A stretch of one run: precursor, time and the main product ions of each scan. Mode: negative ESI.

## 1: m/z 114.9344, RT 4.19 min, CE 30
# Vs (over 70%)
114.935
# W (up to 10%)
50.544; 78.802

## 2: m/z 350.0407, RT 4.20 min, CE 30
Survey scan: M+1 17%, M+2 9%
# Vs (over 70%)
61.989
# S (30 to 70%)
67.590; 103.659; 109.081; 122.265; 217.702

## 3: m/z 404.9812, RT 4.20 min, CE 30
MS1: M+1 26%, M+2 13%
# Vs (over 70%)
56.270; 62.411; 66.262; 177.358; 320.937

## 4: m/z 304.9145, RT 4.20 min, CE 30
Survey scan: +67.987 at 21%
# Vs (over 70%)
174.956
# M (10 to 30%)
80.500; 114.749; 146.962; 177.616; 262.067

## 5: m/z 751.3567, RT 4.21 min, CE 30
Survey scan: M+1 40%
# Vs (over 70%)
435.256
# S (30 to 70%)
274.097; 417.243; 453.261; 465.264
# M (10 to 30%)
111.853

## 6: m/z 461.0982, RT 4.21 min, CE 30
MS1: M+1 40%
# Vs (over 70%)
148.159; 149.071; 173.046; 195.068

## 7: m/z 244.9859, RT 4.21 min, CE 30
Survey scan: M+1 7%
# Vs (over 70%)
180.990
# S (30 to 70%)
67.154
# M (10 to 30%)
221.444

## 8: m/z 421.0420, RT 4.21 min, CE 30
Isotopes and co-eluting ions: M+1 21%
# Vs (over 70%)
393.050
# M (10 to 30%)
194.101; 280.927

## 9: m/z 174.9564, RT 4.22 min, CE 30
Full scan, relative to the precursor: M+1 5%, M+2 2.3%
# Vs (over 70%)
146.962
# M (10 to 30%)
44.998; 118.967
# W (up to 10%)
112.049; 130.059; 174.957

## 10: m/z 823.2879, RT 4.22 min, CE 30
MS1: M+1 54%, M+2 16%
# Vs (over 70%)
116.929
# W (up to 10%)
154.075; 176.837; 538.056; 692.185; 731.227; 789.103

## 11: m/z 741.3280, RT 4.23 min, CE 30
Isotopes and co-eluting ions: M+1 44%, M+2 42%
# Vs (over 70%)
86.850; 98.725; 115.266; 330.695; 496.886

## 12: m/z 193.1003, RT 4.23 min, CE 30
# Vs (over 70%)
174.901; 193.100
# S (30 to 70%)
80.975

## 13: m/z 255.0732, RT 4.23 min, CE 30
# Vs (over 70%)
237.872
# S (30 to 70%)
60.908; 72.054; 98.025; 100.934; 148.988; 237.153; 243.757

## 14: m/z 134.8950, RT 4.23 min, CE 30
# Vs (over 70%)
134.895
# W (up to 10%)
134.048; 134.866; 135.032; 135.046

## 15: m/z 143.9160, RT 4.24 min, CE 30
# Vs (over 70%)
99.926
# M (10 to 30%)
143.916
# W (up to 10%)
40.556; 45.432; 92.367; 99.775

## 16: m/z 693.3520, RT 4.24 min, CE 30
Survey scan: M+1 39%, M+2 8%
# Vs (over 70%)
437.270
# S (30 to 70%)
77.431; 619.324

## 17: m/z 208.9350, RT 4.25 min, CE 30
# Vs (over 70%)
132.977; 148.172

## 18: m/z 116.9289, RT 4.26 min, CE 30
# Vs (over 70%)
116.929
# W (up to 10%)
73.030; 99.926

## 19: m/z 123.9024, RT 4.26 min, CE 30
# Vs (over 70%)
123.902
# M (10 to 30%)
48.925; 94.030

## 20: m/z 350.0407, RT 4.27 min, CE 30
# Vs (over 70%)
61.989
# S (30 to 70%)
52.948; 116.929; 135.114; 288.170

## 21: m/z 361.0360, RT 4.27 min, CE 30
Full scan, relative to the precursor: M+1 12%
# Vs (over 70%)
361.038
# S (30 to 70%)
56.403; 137.232; 222.914; 343.084

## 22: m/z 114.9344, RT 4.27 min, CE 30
# Vs (over 70%)
114.935
# W (up to 10%)
44.992; 57.976; 60.903

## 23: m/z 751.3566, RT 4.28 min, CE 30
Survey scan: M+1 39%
# Vs (over 70%)
82.047; 247.356; 257.525; 451.457
# S (30 to 70%)
358.558

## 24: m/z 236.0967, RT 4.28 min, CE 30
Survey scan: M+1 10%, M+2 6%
# Vs (over 70%)
236.099
# S (30 to 70%)
53.235; 59.645; 79.958; 131.431; 165.674; 228.317

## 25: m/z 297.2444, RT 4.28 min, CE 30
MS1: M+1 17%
# Vs (over 70%)
297.242
# M (10 to 30%)
58.971; 116.489; 247.981

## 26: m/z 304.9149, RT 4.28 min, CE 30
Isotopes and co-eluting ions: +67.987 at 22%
# Vs (over 70%)
174.957
# S (30 to 70%)
82.118; 146.961; 277.165

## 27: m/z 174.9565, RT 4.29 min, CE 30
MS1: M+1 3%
# Vs (over 70%)
146.962
# M (10 to 30%)
44.998
# W (up to 10%)
112.049; 118.967; 130.060; 174.956

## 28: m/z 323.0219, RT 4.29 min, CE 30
# Vs (over 70%)
95.350; 154.947
# S (30 to 70%)
218.336

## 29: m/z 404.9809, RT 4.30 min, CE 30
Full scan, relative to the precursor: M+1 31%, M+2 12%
# Vs (over 70%)
90.617; 122.880

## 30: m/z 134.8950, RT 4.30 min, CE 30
# Vs (over 70%)
134.895
# W (up to 10%)
71.018

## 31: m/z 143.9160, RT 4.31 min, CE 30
# Vs (over 70%)
99.926
# M (10 to 30%)
143.916
# W (up to 10%)
55.044

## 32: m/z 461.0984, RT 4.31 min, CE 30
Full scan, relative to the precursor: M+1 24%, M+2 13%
# Vs (over 70%)
59.769; 96.428; 105.760; 226.170

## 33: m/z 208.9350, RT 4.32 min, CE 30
# Vs (over 70%)
70.188; 70.432

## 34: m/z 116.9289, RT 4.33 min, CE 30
# Vs (over 70%)
116.929
# W (up to 10%)
73.030; 99.926

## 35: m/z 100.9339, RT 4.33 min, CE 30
# Vs (over 70%)
100.934
# S (30 to 70%)
73.030
# M (10 to 30%)
57.035; 59.014

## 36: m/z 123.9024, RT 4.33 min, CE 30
# Vs (over 70%)
123.903
# W (up to 10%)
94.030

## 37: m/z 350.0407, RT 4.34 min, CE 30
# Vs (over 70%)
61.989; 85.650; 109.139
# S (30 to 70%)
121.102

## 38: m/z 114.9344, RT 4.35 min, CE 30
# Vs (over 70%)
114.934
# W (up to 10%)
65.057; 100.005

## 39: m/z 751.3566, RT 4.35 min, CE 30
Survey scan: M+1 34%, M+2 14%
# Vs (over 70%)
108.238; 190.481; 224.555

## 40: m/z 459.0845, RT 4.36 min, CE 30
# Vs (over 70%)
77.057; 134.881; 358.183

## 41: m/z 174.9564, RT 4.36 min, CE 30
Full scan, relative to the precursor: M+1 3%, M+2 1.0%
# Vs (over 70%)
146.962
# M (10 to 30%)
44.998
# W (up to 10%)
112.049; 118.967; 130.059; 174.956

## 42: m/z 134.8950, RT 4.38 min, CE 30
# Vs (over 70%)
134.895
# W (up to 10%)
92.026

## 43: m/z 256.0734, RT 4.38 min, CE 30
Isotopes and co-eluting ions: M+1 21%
# Vs (over 70%)
51.542; 67.425; 78.065; 190.141

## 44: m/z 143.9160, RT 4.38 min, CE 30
# Vs (over 70%)
99.926
# M (10 to 30%)
143.916
# W (up to 10%)
40.942; 61.891

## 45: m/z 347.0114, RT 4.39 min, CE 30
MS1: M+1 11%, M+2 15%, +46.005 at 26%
# Vs (over 70%)
347.013
# S (30 to 70%)
56.304; 56.863; 77.117; 113.437; 124.360; 145.770

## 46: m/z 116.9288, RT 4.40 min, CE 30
# Vs (over 70%)
116.929
# W (up to 10%)
73.030; 99.926

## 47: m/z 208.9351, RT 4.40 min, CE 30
# Vs (over 70%)
76.971
# S (30 to 70%)
151.073; 156.808

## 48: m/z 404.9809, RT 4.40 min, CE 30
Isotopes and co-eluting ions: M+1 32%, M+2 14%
# Vs (over 70%)
50.826; 56.941; 58.823; 71.877; 80.947; 91.470; 109.666; 240.477

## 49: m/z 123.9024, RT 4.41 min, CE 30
# Vs (over 70%)
123.903
# M (10 to 30%)
68.995; 94.030

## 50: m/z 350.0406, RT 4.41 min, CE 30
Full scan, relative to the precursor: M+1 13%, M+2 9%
# Vs (over 70%)
55.775; 61.988; 86.135; 122.546; 192.596; 195.642; 244.765; 252.861

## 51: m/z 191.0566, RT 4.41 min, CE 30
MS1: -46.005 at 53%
# Vs (over 70%)
129.020; 139.069; 173.047; 180.034; 191.059

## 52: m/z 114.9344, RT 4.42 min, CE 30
# Vs (over 70%)
114.935
# W (up to 10%)
103.974

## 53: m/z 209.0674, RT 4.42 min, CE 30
# Vs (over 70%)
209.070
# S (30 to 70%)
76.970; 127.650

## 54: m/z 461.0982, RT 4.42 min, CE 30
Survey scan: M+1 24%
# Vs (over 70%)
89.235; 147.680

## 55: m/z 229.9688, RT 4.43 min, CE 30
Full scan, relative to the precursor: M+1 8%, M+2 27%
# Vs (over 70%)
150.012; 229.969
# M (10 to 30%)
53.972; 107.042

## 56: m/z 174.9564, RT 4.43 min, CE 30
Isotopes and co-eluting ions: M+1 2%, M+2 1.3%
# Vs (over 70%)
146.962
# M (10 to 30%)
44.998
# W (up to 10%)
112.049; 118.966; 130.060; 174.956

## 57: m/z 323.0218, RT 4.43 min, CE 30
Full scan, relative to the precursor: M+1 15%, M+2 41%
# Vs (over 70%)
53.734; 54.163; 64.599; 70.597; 83.389; 129.005; 140.373; 144.361; 157.006; 189.830; 267.549

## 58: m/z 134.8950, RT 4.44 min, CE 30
# Vs (over 70%)
134.895
# W (up to 10%)
134.048; 134.867; 134.938; 135.032; 135.046

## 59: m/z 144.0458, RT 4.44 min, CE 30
# Vs (over 70%)
144.046
# S (30 to 70%)
99.926
# W (up to 10%)
100.934

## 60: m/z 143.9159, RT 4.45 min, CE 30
# Vs (over 70%)
99.926
# S (30 to 70%)
143.916
# W (up to 10%)
100.934

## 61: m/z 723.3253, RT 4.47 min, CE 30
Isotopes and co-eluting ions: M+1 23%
# Vs (over 70%)
131.291; 226.550; 367.828

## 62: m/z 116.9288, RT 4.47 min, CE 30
# Vs (over 70%)
116.929
# W (up to 10%)
73.030; 99.926

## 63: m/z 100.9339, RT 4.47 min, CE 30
# Vs (over 70%)
100.934
# S (30 to 70%)
73.030
# M (10 to 30%)
57.035; 59.014

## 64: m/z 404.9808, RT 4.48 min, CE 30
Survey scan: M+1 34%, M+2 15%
# Vs (over 70%)
55.067; 226.984; 376.989
# S (30 to 70%)
64.064

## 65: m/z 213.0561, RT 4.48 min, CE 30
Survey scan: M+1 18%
# Vs (over 70%)
213.057
# W (up to 10%)
52.341; 59.722; 90.327; 103.397; 103.616; 106.615; 130.896; 136.625; 151.386; 165.179

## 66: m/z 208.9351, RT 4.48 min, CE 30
# Vs (over 70%)
76.970; 191.058
# S (30 to 70%)
61.018; 175.820

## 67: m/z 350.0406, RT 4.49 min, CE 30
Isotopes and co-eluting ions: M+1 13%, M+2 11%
# Vs (over 70%)
61.989
# S (30 to 70%)
53.447; 59.780; 89.271; 177.064; 336.909

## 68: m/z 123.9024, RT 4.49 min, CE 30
# Vs (over 70%)
123.903
# M (10 to 30%)
94.030
# W (up to 10%)
40.918; 41.057; 111.944

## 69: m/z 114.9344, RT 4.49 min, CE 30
# Vs (over 70%)
114.935
# W (up to 10%)
47.071; 51.996; 87.091

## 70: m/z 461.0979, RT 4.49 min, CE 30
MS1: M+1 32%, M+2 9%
# Vs (over 70%)
173.046
# M (10 to 30%)
129.057; 208.065; 461.101

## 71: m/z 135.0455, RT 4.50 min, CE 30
# Vs (over 70%)
135.045
# W (up to 10%)
86.904

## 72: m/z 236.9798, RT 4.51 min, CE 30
# Vs (over 70%)
236.979
# M (10 to 30%)
51.014; 76.101; 83.942; 101.025; 199.133

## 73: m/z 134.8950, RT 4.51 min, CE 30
# Vs (over 70%)
134.895
# W (up to 10%)
99.926

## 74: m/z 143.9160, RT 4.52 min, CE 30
# Vs (over 70%)
99.926
# M (10 to 30%)
143.916

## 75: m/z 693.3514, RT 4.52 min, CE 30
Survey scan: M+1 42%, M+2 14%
# Vs (over 70%)
421.277; 431.262; 449.270
# S (30 to 70%)
138.088; 153.891; 303.057; 467.290; 652.159

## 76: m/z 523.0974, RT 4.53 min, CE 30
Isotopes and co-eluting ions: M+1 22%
# Vs (over 70%)
319.060
# S (30 to 70%)
118.183; 141.042; 216.562; 307.684

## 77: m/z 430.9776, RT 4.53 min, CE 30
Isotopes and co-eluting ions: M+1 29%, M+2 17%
# Vs (over 70%)
116.929
# M (10 to 30%)
78.141; 131.342; 163.314; 166.527; 257.626; 415.134

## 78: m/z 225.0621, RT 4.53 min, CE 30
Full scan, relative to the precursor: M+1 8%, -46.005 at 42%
# Vs (over 70%)
179.056

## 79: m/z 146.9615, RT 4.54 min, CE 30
# Vs (over 70%)
118.967
# S (30 to 70%)
44.998; 102.934

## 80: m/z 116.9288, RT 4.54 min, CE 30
# Vs (over 70%)
116.929
# W (up to 10%)
73.030; 99.926

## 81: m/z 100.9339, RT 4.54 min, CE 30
# Vs (over 70%)
100.934
# M (10 to 30%)
57.035; 73.030
# W (up to 10%)
59.014; 82.983

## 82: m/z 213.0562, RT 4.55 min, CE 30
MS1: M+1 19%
# Vs (over 70%)
213.056
# S (30 to 70%)
148.841
# M (10 to 30%)
48.600; 81.293; 140.456

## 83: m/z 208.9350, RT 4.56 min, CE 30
# Vs (over 70%)
76.970
# S (30 to 70%)
91.360; 110.267; 115.503; 191.057

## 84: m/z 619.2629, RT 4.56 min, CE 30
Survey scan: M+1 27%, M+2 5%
# Vs (over 70%)
103.041
# S (30 to 70%)
85.030
# M (10 to 30%)
79.928; 532.024; 534.760; 588.295

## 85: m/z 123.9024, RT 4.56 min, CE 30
# Vs (over 70%)
123.902
# M (10 to 30%)
97.937; 115.462
# W (up to 10%)
116.652

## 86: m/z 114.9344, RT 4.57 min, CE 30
# Vs (over 70%)
114.935
# W (up to 10%)
51.279; 52.313; 65.339; 92.311; 107.612

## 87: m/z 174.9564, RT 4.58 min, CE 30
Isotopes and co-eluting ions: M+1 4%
# Vs (over 70%)
146.962
# M (10 to 30%)
44.998; 118.966; 130.060; 174.956
# W (up to 10%)
112.049; 129.862

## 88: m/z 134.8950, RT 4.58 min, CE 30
# Vs (over 70%)
134.895
# W (up to 10%)
134.048; 134.867; 134.939; 135.031; 135.046

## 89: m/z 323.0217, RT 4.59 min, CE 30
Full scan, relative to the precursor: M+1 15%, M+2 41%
# Vs (over 70%)
84.025; 90.236; 222.836; 229.777

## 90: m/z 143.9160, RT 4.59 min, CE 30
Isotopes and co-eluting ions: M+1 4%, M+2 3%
# Vs (over 70%)
99.926
# M (10 to 30%)
143.917
# W (up to 10%)
71.014

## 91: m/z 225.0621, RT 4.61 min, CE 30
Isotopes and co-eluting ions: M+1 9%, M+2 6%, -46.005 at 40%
# Vs (over 70%)
179.057
# S (30 to 70%)
93.035; 217.876

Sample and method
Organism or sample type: Staphylococcus xylosus
Acquired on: Thermo Orbitrap Exploris 120
Group: psychrophile
Strain: isolate E63
Treatment: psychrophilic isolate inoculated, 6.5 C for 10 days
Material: sterilized milk culture
Method: negative ion mode
Sample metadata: chromatography: Reversed phase; ACQUITY UPLC HSS T3 (150 x 2.1mm,1.8um)
Title: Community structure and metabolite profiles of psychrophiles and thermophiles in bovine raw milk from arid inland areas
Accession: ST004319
